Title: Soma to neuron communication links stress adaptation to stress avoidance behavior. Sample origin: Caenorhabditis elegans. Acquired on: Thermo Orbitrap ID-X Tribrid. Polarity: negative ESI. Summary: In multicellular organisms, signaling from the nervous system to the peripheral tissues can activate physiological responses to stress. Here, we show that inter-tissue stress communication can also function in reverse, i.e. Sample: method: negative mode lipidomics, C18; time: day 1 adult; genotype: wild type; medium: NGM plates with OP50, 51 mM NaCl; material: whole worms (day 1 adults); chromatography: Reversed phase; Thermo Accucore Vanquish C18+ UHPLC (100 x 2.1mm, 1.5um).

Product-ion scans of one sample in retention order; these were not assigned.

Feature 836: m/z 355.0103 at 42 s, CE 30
277.123 100
59.014 22
299.026 18
174.858 11

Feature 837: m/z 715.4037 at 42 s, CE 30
683.382 100
715.414 79
671.410 48
580.369 28
609.001 24

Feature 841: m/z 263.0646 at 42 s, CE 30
263.065 100
116.051 71
59.014 64
87.045 38
73.098 35

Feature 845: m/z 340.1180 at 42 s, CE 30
61.988 100
216.264 9

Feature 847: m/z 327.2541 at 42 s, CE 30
59.014 100
327.256 94
61.988 43
98.136 37
289.346 36
297.132 34
309.672 34

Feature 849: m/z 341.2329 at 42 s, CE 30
61.988 100
59.014 75
341.230 51
112.985 29
306.110 26
145.811 24

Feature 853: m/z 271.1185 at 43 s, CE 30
271.121 100
59.014 78
183.102 64
205.813 57

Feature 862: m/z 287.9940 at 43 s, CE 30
59.014 100
203.975 18
200.880 18

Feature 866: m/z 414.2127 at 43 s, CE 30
99.009 100
283.428 33
52.190 30

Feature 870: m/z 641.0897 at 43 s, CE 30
116.972 100
195.471 39
102.138 36

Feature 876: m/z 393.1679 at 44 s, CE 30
277.123 100
59.014 97
222.875 83
95.196 77
88.777 75
71.741 70
168.766 69

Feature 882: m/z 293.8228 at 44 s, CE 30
130.088 100
59.014 45
146.082 37
212.092 37
